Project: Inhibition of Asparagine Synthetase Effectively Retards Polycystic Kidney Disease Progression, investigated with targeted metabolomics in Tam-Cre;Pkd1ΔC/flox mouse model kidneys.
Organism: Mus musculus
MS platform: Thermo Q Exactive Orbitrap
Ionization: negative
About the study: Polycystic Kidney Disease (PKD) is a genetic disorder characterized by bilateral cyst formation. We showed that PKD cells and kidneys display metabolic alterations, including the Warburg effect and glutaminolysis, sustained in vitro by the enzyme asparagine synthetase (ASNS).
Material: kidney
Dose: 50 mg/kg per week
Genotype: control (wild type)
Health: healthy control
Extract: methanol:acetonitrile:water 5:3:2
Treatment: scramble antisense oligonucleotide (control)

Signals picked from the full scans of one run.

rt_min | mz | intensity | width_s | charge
1.97 | 369.220 | 2.2e5 | 1 | 1
1.97 | 329.176 | 1.9e5 | 1 | 1
1.97 | 482.289 | 1.6e5 | 1 | -
1.97 | 256.192 | 1.6e5 | 1 | -
1.97 | 332.174 | 1.2e5 | 2 | -
1.97 | 433.236 | 1.1e5 | 1 | -
1.97 | 533.289 | 1.1e5 | 1 | -
1.97 | 408.221 | 9.6e4 | 1 | -
1.97 | 689.397 | 8.9e4 | 2 | -
1.97 | 187.098 | 6.7e4 | 9 | -
1.97 | 623.320 | 6.5e4 | 1 | -
1.97 | 149.061 | 6.5e4 | 2 | -
1.97 | 150.002 | 4.9e5 | 1 | 1
1.97 | 483.273 | 3.7e5 | 1 | -
1.97 | 557.289 | 3.2e5 | 2 | 1
1.97 | 354.211 | 2.8e5 | 2 | 1
1.97 | 580.268 | 2.5e5 | 1 | -
1.97 | 393.172 | 1.7e5 | 3 | -
1.97 | 317.216 | 8.5e4 | 2 | -
1.97 | 467.301 | 8.3e4 | 1 | -
1.97 | 544.306 | 7.0e4 | 1 | -
1.98 | 362.237 | 5.9e5 | 1 | 1
1.98 | 425.110 | 3.2e5 | 2 | -
1.98 | 556.268 | 3.2e5 | 2 | -
1.98 | 805.580 | 2.2e5 | 9 | -
1.98 | 307.193 | 2.0e5 | 2 | -
1.98 | 201.150 | 1.5e5 | 2 | -
1.98 | 329.234 | 1.5e5 | 3 | -
1.98 | 81.296 | 1.2e5 | 1 | -
1.98 | 311.187 | 9.2e4 | 3 | -
1.98 | 238.102 | 7.0e4 | 7 | -
1.98 | 509.289 | 6.9e5 | 2 | 1
1.98 | 258.153 | 4.6e5 | 4 | 1
1.98 | 323.190 | 3.6e5 | 1 | -
1.98 | 277.144 | 2.9e5 | 1 | -
1.98 | 177.092 | 1.6e5 | 2 | -
1.98 | 272.169 | 1.3e5 | 2 | -
1.98 | 846.615 | 1.3e5 | 4 | -
1.98 | 407.187 | 8.8e4 | 3 | -
1.98 | 430.182 | 8.8e4 | 2 | -
1.98 | 466.294 | 8.7e4 | 2 | -
1.98 | 609.214 | 8.6e4 | 1 | -
1.98 | 709.366 | 8.6e4 | 1 | -
1.98 | 320.169 | 8.3e4 | 3 | -
1.98 | 332.200 | 7.9e4 | 1 | -
1.98 | 792.575 | 7.6e4 | 9 | -
1.99 | 303.200 | 6.0e5 | 2 | 1
1.99 | 485.279 | 5.7e5 | 1 | 1
1.99 | 713.352 | 2.9e5 | 1 | -
1.99 | 374.237 | 1.4e5 | 2 | -
1.99 | 313.145 | 1.4e5 | 1 | -
1.99 | 448.241 | 1.4e5 | 2 | -
1.99 | 349.205 | 1.3e5 | 1 | -
1.99 | 415.197 | 9.3e4 | 2 | -
1.99 | 269.212 | 9.3e4 | 1 | -
1.99 | 141.092 | 8.4e4 | 2 | -
1.99 | 237.150 | 7.4e4 | 1 | -
1.99 | 485.249 | 6.5e5 | 2 | 2
1.99 | 388.253 | 3.8e5 | 1 | 1
1.99 | 409.236 | 3.8e5 | 2 | -
1.99 | 529.305 | 2.9e5 | 2 | -
1.99 | 380.226 | 1.6e5 | 3 | -
1.99 | 573.330 | 1.5e5 | 2 | -
1.99 | 559.304 | 1.2e5 | 1 | -
1.99 | 748.569 | 1.1e5 | 9 | -
1.99 | 255.160 | 1.1e5 | 4 | -
2.00 | 215.165 | 6.8e5 | 2 | 1
2.00 | 761.581 | 3.1e5 | 12 | -
2.00 | 612.261 | 1.9e5 | 2 | 1
2.00 | 480.309 | 1.7e5 | 2 | 1
2.00 | 699.246 | 1.6e5 | 1 | -
2.00 | 638.331 | 1.5e5 | 2 | -
2.00 | 169.087 | 1.2e5 | 7 | -
2.00 | 430.183 | 1.1e5 | 9 | -
2.00 | 653.301 | 1.0e5 | 1 | -
2.00 | 617.357 | 1.0e5 | 1 | -
2.00 | 863.564 | 7.0e4 | 6 | -
2.00 | 66.591 | 4.9e5 | 1 | -
2.00 | 330.211 | 4.5e5 | 1 | 1
2.00 | 199.134 | 4.4e5 | 2 | 1
2.00 | 473.249 | 3.3e5 | 2 | 2
2.00 | 351.217 | 3.2e5 | 2 | -
2.00 | 923.505 | 3.1e5 | 2 | 1
2.00 | 415.234 | 2.6e5 | 2 | -
2.00 | 395.244 | 2.2e5 | 2 | -
2.00 | 411.242 | 1.9e5 | 1 | -
2.00 | 643.319 | 1.6e5 | 1 | -
2.00 | 404.226 | 1.6e5 | 2 | -
2.00 | 269.176 | 1.6e5 | 2 | -
2.00 | 403.195 | 1.4e5 | 2 | -
2.00 | 498.257 | 1.2e5 | 2 | -
2.00 | 439.125 | 8.7e4 | 2 | -
2.00 | 778.560 | 8.0e4 | 5 | -
2.00 | 290.197 | 8.0e4 | 1 | -
2.00 | 556.326 | 6.9e4 | 1 | -
2.00 | 345.192 | 6.4e4 | 4 | -
2.00 | 742.538 | 6.3e4 | 5 | -
2.01 | 307.195 | 7.5e5 | 2 | 1
2.01 | 604.362 | 4.5e5 | 2 | 1
2.01 | 448.274 | 3.0e5 | 1 | 1
2.01 | 590.346 | 2.7e5 | 2 | 1
2.01 | 439.270 | 1.9e5 | 2 | -
2.01 | 483.297 | 1.7e5 | 1 | -
2.01 | 530.301 | 1.4e5 | 1 | -
2.01 | 571.349 | 1.3e5 | 1 | -
2.01 | 171.139 | 1.3e5 | 2 | -
2.01 | 790.560 | 1.3e5 | 9 | -
2.01 | 527.322 | 1.1e5 | 1 | -
2.01 | 435.252 | 1.1e5 | 1 | -
2.01 | 596.394 | 9.4e4 | 5 | -
2.01 | 610.409 | 8.1e4 | 4 | -
2.01 | 615.375 | 6.5e4 | 1 | -
2.01 | 486.257 | 6.2e5 | 2 | 2
2.01 | 830.592 | 5.0e5 | 9 | 1
2.01 | 561.814 | 4.7e5 | 2 | 2
2.01 | 407.280 | 2.5e5 | 2 | -
2.01 | 747.566 | 1.9e5 | 10 | -
2.01 | 152.035 | 1.7e5 | 3 | -
2.01 | 619.319 | 1.5e5 | 1 | -
2.01 | 455.268 | 1.3e5 | 3 | -
2.01 | 641.091 | 9.8e4 | 12 | -
2.01 | 400.253 | 7.6e4 | 1 | -
2.01 | 371.084 | 6.6e4 | 11 | -
2.01 | 818.592 | 7.3e5 | 15 | 1
2.01 | 403.213 | 5.9e5 | 2 | 1
2.01 | 842.592 | 5.7e5 | 18 | -
2.01 | 389.197 | 5.5e5 | 2 | 1
2.01 | 257.176 | 5.4e5 | 2 | -
2.01 | 739.511 | 4.6e5 | 14 | -
2.01 | 804.577 | 4.5e5 | 14 | -
2.01 | 803.564 | 4.4e5 | 21 | -
2.01 | 481.295 | 3.6e5 | 1 | -
2.01 | 753.383 | 2.0e5 | 2 | 1
2.01 | 870.618 | 1.6e5 | 8 | 1
2.01 | 449.249 | 1.6e5 | 1 | -
2.01 | 557.298 | 1.1e5 | 1 | -
2.01 | 862.560 | 9.2e4 | 6 | -
2.01 | 209.155 | 7.8e4 | 1 | -
2.01 | 776.544 | 7.3e4 | 4 | -
2.01 | 361.010 | 6.1e4 | 12 | -
2.02 | 868.607 | 7.4e5 | 19 | -
2.02 | 417.211 | 5.9e5 | 2 | 1
2.02 | 417.156 | 3.3e5 | 2 | 1
2.02 | 353.215 | 3.1e5 | 2 | 1
2.02 | 828.577 | 3.0e5 | 15 | 1
2.02 | 852.576 | 2.3e5 | 10 | 1
2.02 | 239.165 | 2.2e5 | 2 | -
2.02 | 403.140 | 2.0e5 | 1 | -
2.02 | 867.595 | 2.0e5 | 13 | -
2.02 | 925.521 | 1.5e5 | 1 | 1
2.02 | 444.142 | 1.1e5 | 8 | -
2.02 | 678.363 | 8.7e4 | 1 | -
2.02 | 375.307 | 8.6e4 | 5 | -
2.02 | 791.564 | 8.1e4 | 5 | -
2.02 | 356.226 | 5.4e5 | 2 | -
2.02 | 232.098 | 1.2e5 | 1 | -
2.02 | 285.171 | 1.1e5 | 3 | -
2.02 | 305.082 | 9.8e4 | 1 | -
2.02 | 878.592 | 9.6e4 | 6 | -
2.02 | 809.517 | 9.4e4 | 14 | -
2.02 | 697.357 | 8.6e4 | 1 | -
2.02 | 371.226 | 7.8e4 | 9 | -
2.02 | 951.537 | 6.9e4 | 1 | -
2.02 | 146.035 | 6.7e4 | 9 | -
2.03 | 402.232 | 6.6e5 | 1 | 1
2.03 | 270.207 | 5.7e5 | 2 | 1
2.03 | 390.268 | 4.4e5 | 1 | 1
2.03 | 351.221 | 3.4e5 | 1 | -
2.03 | 835.533 | 2.8e5 | 13 | -
2.03 | 482.255 | 1.8e5 | 5 | -
2.03 | 291.160 | 1.7e5 | 2 | -
2.03 | 469.284 | 6.1e5 | 1 | 1
2.03 | 869.611 | 4.0e5 | 21 | -
2.03 | 432.279 | 4.0e5 | 1 | 1
2.03 | 511.304 | 1.8e5 | 1 | -
2.03 | 387.203 | 8.3e4 | 11 | -
2.04 | 309.171 | 6.9e5 | 2 | 1
2.04 | 366.222 | 6.8e5 | 3 | -
2.04 | 513.310 | 3.6e5 | 1 | -
2.04 | 855.595 | 2.7e5 | 8 | 1
2.04 | 788.545 | 2.6e5 | 11 | -
2.04 | 225.150 | 2.3e5 | 2 | -
2.04 | 622.336 | 2.0e5 | 2 | -
2.04 | 377.237 | 1.2e5 | 1 | -
2.04 | 493.238 | 1.2e5 | 1 | -
2.04 | 832.600 | 8.6e4 | 9 | -
2.04 | 832.512 | 7.3e4 | 9 | -
2.04 | 90.731 | 6.4e4 | 16 | -
2.04 | 488.272 | 6.3e4 | 2 | -
2.04 | 405.228 | 7.4e5 | 1 | 1
2.04 | 489.278 | 4.1e5 | 2 | 1
2.04 | 155.108 | 3.3e5 | 2 | -
2.04 | 395.247 | 2.7e5 | 1 | -
2.04 | 923.505 | 1.3e5 | 1 | -
2.04 | 485.403 | 9.3e4 | 1 | -
2.04 | 789.527 | 7.0e4 | 9 | -
2.04 | 547.328 | 6.8e4 | 2 | -
2.05 | 391.213 | 6.1e5 | 1 | 1
2.05 | 834.529 | 5.5e5 | 12 | -
2.05 | 463.265 | 5.3e5 | 2 | 2
2.05 | 782.498 | 4.8e5 | 10 | 1
2.05 | 866.592 | 3.3e5 | 14 | -
2.05 | 197.061 | 2.7e5 | 1 | -
2.05 | 469.238 | 2.2e5 | 1 | 1
2.05 | 277.144 | 1.5e5 | 2 | -
2.05 | 506.167 | 1.5e5 | 1 | -
2.05 | 297.047 | 1.3e5 | 2 | -
2.05 | 621.334 | 1.1e5 | 1 | -
2.05 | 429.213 | 1.0e5 | 9 | -
2.05 | 295.155 | 7.8e4 | 1 | -
2.05 | 251.114 | 6.1e4 | 2 | -
2.05 | 333.247 | 3.3e5 | 1 | -
2.05 | 843.595 | 2.7e5 | 18 | -
2.05 | 439.273 | 2.1e5 | 1 | -
2.05 | 255.079 | 1.9e5 | 1 | -
2.05 | 389.292 | 1.7e5 | 5 | -
2.05 | 445.237 | 1.2e5 | 1 | -
2.05 | 571.312 | 9.4e4 | 2 | -
2.05 | 375.277 | 8.9e4 | 6 | -
2.05 | 893.611 | 8.3e4 | 6 | 1
2.05 | 792.532 | 6.2e4 | 5 | -
2.05 | 736.492 | 6.1e4 | 4 | -
2.06 | 136.892 | 5.5e5 | 11 | -
2.06 | 357.123 | 4.4e5 | 14 | -
2.06 | 854.592 | 4.2e5 | 16 | -
2.06 | 387.287 | 3.5e5 | 2 | 1
2.06 | 438.299 | 2.8e5 | 2 | 1
2.06 | 476.271 | 2.3e5 | 3 | 2
2.06 | 808.514 | 1.9e5 | 10 | -
2.06 | 365.235 | 1.9e5 | 2 | -
2.06 | 787.533 | 1.6e5 | 9 | -
2.06 | 474.759 | 1.2e5 | 1 | -
2.06 | 483.300 | 1.2e5 | 1 | -
2.06 | 638.277 | 1.0e5 | 1 | -
2.06 | 215.165 | 6.5e5 | 1 | 1
2.06 | 379.234 | 4.5e5 | 1 | 1
2.06 | 229.181 | 3.6e5 | 2 | -
2.06 | 215.051 | 2.6e5 | 2 | -
2.06 | 762.585 | 1.7e5 | 10 | -
2.06 | 836.542 | 1.6e5 | 11 | -
2.06 | 432.258 | 1.4e5 | 1 | -
2.06 | 760.513 | 8.6e4 | 9 | -
2.06 | 147.947 | 6.3e4 | 4 | -
2.06 | 182.955 | 6.2e4 | 8 | -
2.06 | 239.165 | 4.1e5 | 2 | -
2.06 | 285.207 | 2.0e5 | 2 | -
2.06 | 437.267 | 1.6e5 | 1 | -
2.06 | 409.262 | 1.4e5 | 3 | -
2.06 | 180.957 | 1.2e5 | 11 | -
2.06 | 482.756 | 1.2e5 | 4 | -
2.06 | 229.145 | 9.7e4 | 2 | -
2.07 | 462.257 | 3.4e5 | 2 | 2
2.07 | 315.160 | 1.8e5 | 2 | -
2.07 | 430.263 | 1.6e5 | 1 | -
2.07 | 349.242 | 1.3e5 | 1 | -
2.07 | 253.181 | 8.5e4 | 3 | -
2.07 | 315.218 | 7.5e4 | 2 | -
2.07 | 433.262 | 7.2e4 | 7 | -
2.07 | 471.333 | 6.9e4 | 1 | -
2.07 | 531.306 | 2.0e5 | 3 | -
2.07 | 434.295 | 2.0e5 | 1 | -
2.07 | 521.387 | 8.5e4 | 2 | -
2.07 | 185.155 | 7.3e4 | 11 | -
2.08 | 473.403 | 4.3e5 | 2 | 1
2.08 | 299.186 | 3.2e5 | 2 | 1
2.08 | 638.440 | 1.9e5 | 1 | -
2.08 | 532.299 | 1.7e5 | 3 | -
2.08 | 237.150 | 1.7e5 | 2 | -
2.08 | 449.312 | 1.4e5 | 2 | -
2.08 | 227.202 | 1.4e5 | 5 | -
2.08 | 138.588 | 1.1e5 | 2 | -
2.08 | 245.103 | 6.8e4 | 9 | -
2.08 | 293.176 | 5.3e5 | 2 | 1
2.08 | 408.258 | 5.2e5 | 1 | -
2.08 | 271.192 | 3.4e5 | 2 | -
2.08 | 389.292 | 2.3e5 | 4 | -
2.08 | 557.320 | 2.2e5 | 3 | -
2.08 | 166.051 | 1.1e5 | 2 | -
2.08 | 537.331 | 1.0e5 | 2 | -
2.08 | 636.388 | 9.9e4 | 4 | -
2.08 | 281.176 | 9.0e4 | 2 | -
2.08 | 315.254 | 7.8e4 | 5 | -
2.08 | 430.317 | 6.7e4 | 4 | -
2.08 | 481.302 | 6.4e4 | 5 | -
2.09 | 530.302 | 5.9e5 | 3 | -
2.09 | 585.328 | 2.5e5 | 1 | -
2.09 | 463.289 | 1.5e5 | 2 | -
2.09 | 636.350 | 1.5e5 | 3 | 1
2.09 | 286.202 | 1.4e5 | 1 | -
2.09 | 97.328 | 1.1e5 | 5 | -
2.09 | 119.035 | 1.1e5 | 11 | -
2.09 | 231.103 | 6.5e4 | 1 | -
2.09 | 357.228 | 1.8e5 | 3 | -
2.09 | 341.270 | 1.7e5 | 1 | -
2.09 | 305.176 | 1.6e5 | 2 | -
2.09 | 136.863 | 1.2e5 | 3 | -
2.09 | 335.223 | 9.9e4 | 6 | -
2.09 | 598.372 | 9.8e4 | 3 | -
2.09 | 285.065 | 9.5e4 | 1 | -
2.09 | 273.134 | 7.2e4 | 3 | -
2.09 | 287.223 | 7.0e4 | 6 | -
2.09 | 341.092 | 6.7e4 | 2 | -
2.09 | 608.319 | 6.3e4 | 3 | -
2.09 | 359.120 | 6.3e4 | 9 | -
2.09 | 228.169 | 6.2e4 | 3 | -
2.10 | 224.028 | 3.7e5 | 1 | -
2.10 | 375.309 | 1.4e5 | 5 | -
2.10 | 634.372 | 7.4e4 | 3 | -
2.10 | 311.117 | 2.8e5 | 9 | -
2.10 | 813.540 | 1.0e5 | 5 | -
2.10 | 421.238 | 8.7e4 | 1 | -
2.10 | 392.283 | 7.5e4 | 3 | -
2.10 | 469.293 | 7.1e4 | 4 | -
2.10 | 161.100 | 7.0e4 | 7 | -
2.10 | 251.165 | 6.7e4 | 7 | -
2.10 | 259.137 | 5.8e5 | 1 | 1
2.10 | 443.196 | 4.7e5 | 14 | -
2.10 | 283.192 | 3.2e5 | 2 | -
2.10 | 211.127 | 2.1e5 | 7 | -
2.10 | 245.121 | 2.0e5 | 2 | -
2.10 | 163.040 | 1.7e5 | 1 | -
2.10 | 523.419 | 1.5e5 | 1 | -
2.10 | 149.134 | 1.1e5 | 1 | -
2.10 | 839.563 | 8.9e4 | 4 | -
2.10 | 473.273 | 8.8e4 | 1 | -
2.10 | 758.498 | 7.1e4 | 11 | -
2.11 | 584.384 | 4.9e5 | 4 | 1
2.11 | 359.262 | 1.1e5 | 10 | -
2.11 | 464.315 | 8.8e4 | 4 | -
2.11 | 395.244 | 1.9e5 | 2 | -
2.11 | 531.333 | 1.2e5 | 1 | -
2.11 | 641.295 | 1.0e5 | 5 | -
2.11 | 160.936 | 9.9e4 | 3 | -
2.11 | 165.041 | 8.5e4 | 2 | -
2.11 | 770.513 | 6.5e4 | 8 | -
2.12 | 251.060 | 1.6e5 | 2 | -
2.12 | 508.341 | 1.5e5 | 3 | -
2.12 | 638.368 | 1.5e5 | 3 | -
2.12 | 624.352 | 8.7e4 | 2 | -
2.12 | 201.957 | 6.6e4 | 9 | -
2.12 | 83.025 | 4.2e5 | 1 | -
2.12 | 558.333 | 2.5e5 | 4 | 1
2.12 | 195.139 | 2.3e5 | 1 | -
2.12 | 375.308 | 2.0e5 | 2 | -
2.12 | 419.283 | 1.6e5 | 14 | -
2.12 | 315.197 | 1.4e5 | 2 | -
2.12 | 287.187 | 1.1e5 | 2 | -
2.12 | 585.352 | 8.1e4 | 4 | -
2.12 | 784.509 | 7.9e4 | 2 | -
2.12 | 289.129 | 6.2e4 | 1 | -
2.13 | 640.292 | 3.6e5 | 3 | -
2.13 | 479.320 | 2.1e5 | 1 | -
2.13 | 405.268 | 1.8e5 | 16 | -
2.13 | 180.067 | 1.7e5 | 1 | -
2.13 | 341.233 | 1.2e5 | 3 | -
2.13 | 167.108 | 9.6e4 | 1 | -
2.13 | 313.202 | 9.0e4 | 5 | -
2.13 | 358.123 | 8.1e4 | 4 | -
2.13 | 399.239 | 7.0e4 | 2 | -
2.13 | 459.260 | 6.8e4 | 2 | -
2.13 | 169.087 | 6.7e4 | 2 | -
2.13 | 826.560 | 5.4e5 | 20 | -
2.13 | 352.202 | 5.1e5 | 4 | -
2.13 | 371.138 | 4.9e5 | 11 | -
2.13 | 223.134 | 2.5e5 | 2 | -
2.13 | 169.123 | 2.0e5 | 4 | -
2.13 | 378.301 | 1.3e5 | 9 | -
2.13 | 375.314 | 9.3e4 | 3 | -
2.13 | 333.207 | 7.8e4 | 1 | -
2.14 | 227.165 | 7.3e5 | 2 | 1
2.14 | 106.041 | 5.4e5 | 2 | -
2.14 | 243.160 | 1.3e5 | 3 | -
2.14 | 325.079 | 1.1e5 | 1 | -
2.14 | 418.271 | 9.8e4 | 6 | -
2.14 | 93.824 | 8.8e4 | 4 | -
2.14 | 117.929 | 6.9e5 | 3 | -
2.14 | 429.180 | 6.1e5 | 16 | -
2.14 | 253.123 | 2.2e5 | 1 | -
2.14 | 222.077 | 1.6e5 | 1 | -
2.14 | 522.263 | 1.4e5 | 1 | -
2.14 | 343.231 | 6.8e4 | 6 | -
2.15 | 431.184 | 6.0e5 | 2 | 1
2.15 | 434.266 | 2.6e5 | 1 | -
2.15 | 420.250 | 2.3e5 | 1 | -
2.15 | 375.307 | 2.1e5 | 7 | -
2.15 | 207.139 | 2.0e5 | 2 | -
2.15 | 374.245 | 1.9e5 | 1 | -
2.15 | 219.103 | 1.9e5 | 1 | -
2.15 | 97.328 | 1.6e5 | 2 | -
2.15 | 351.217 | 1.5e5 | 5 | -
2.15 | 299.223 | 1.5e5 | 2 | -
2.15 | 792.494 | 1.1e5 | 1 | 1
2.15 | 389.336 | 9.8e4 | 3 | -
2.15 | 444.199 | 9.7e4 | 6 | -
2.15 | 249.150 | 9.4e4 | 2 | -
2.15 | 578.346 | 9.0e4 | 3 | -
2.15 | 498.263 | 7.9e4 | 3 | -
2.15 | 286.185 | 6.4e4 | 3 | -
2.15 | 371.244 | 5.4e5 | 2 | 1
2.15 | 357.247 | 2.4e5 | 12 | -
